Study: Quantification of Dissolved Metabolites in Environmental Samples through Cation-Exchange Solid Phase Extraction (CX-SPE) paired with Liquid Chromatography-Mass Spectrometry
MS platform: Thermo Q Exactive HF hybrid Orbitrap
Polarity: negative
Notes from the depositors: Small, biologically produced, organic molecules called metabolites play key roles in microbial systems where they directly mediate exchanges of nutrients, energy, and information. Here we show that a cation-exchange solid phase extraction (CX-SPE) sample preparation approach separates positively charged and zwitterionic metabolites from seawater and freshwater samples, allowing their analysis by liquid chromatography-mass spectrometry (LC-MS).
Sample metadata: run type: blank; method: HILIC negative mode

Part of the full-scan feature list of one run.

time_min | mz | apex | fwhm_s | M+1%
5.14 | 136.051 | 5.3e5 | 12 | 7
5.14 | 148.051 | 4.6e5 | 10 | 9
5.14 | 95.024 | 3.5e5 | 10 | -
5.14 | 107.024 | 2.8e5 | 10 | -
5.14 | 175.062 | 2.6e5 | 10 | -
5.15 | 65.013 | 1.2e6 | 10 | -
5.15 | 121.051 | 6.4e5 | 4 | -
5.15 | 130.040 | 6.3e5 | 10 | -
5.15 | 105.045 | 6.0e5 | 10 | -
5.15 | 163.062 | 4.8e5 | 10 | 10
5.15 | 134.035 | 4.1e5 | 14 | -
5.15 | 150.067 | 4.0e5 | 10 | -
5.15 | 122.035 | 3.8e5 | 9 | -
5.15 | 90.009 | 2.5e5 | 10 | -
5.15 | 177.078 | 2.4e5 | 9 | -
5.17 | 61.017 | 3.7e5 | 4 | -
5.23 | 96.976 | 7.2e5 | 9 | -
5.23 | 61.001 | 4.0e5 | 60 | -
5.31 | 114.935 | 3.8e5 | 14 | -
5.32 | 249.977 | 4.9e5 | 501 | -
5.34 | 135.944 | 4.8e5 | 89 | -
5.36 | 283.265 | 1.6e6 | 502 | -
5.37 | 61.987 | 2.5e6 | 27 | -
5.39 | 96.976 | 7.4e5 | 18 | -
5.45 | 61.017 | 3.3e5 | 5 | -
5.47 | 246.057 | 3.5e5 | 456 | -
5.48 | 114.935 | 3.5e5 | 6 | -
5.51 | 91.029 | 9.2e5 | 6 | -
5.61 | 114.935 | 3.8e5 | 10 | -
5.64 | 124.051 | 3.0e5 | 23 | -
5.69 | 61.017 | 3.3e5 | 9 | -
5.70 | 61.987 | 2.4e6 | 7 | -
5.73 | 96.976 | 7.9e5 | 50 | -
5.88 | 61.987 | 2.5e6 | 14 | -
5.94 | 105.045 | 4.7e5 | 6 | -
5.94 | 122.035 | 3.3e5 | 12 | -
5.95 | 205.160 | 4.5e5 | 476 | -
5.95 | 61.001 | 3.4e5 | 5 | -
6.00 | 107.035 | 1.8e6 | 13 | 5
6.00 | 91.029 | 1.3e6 | 37 | 6
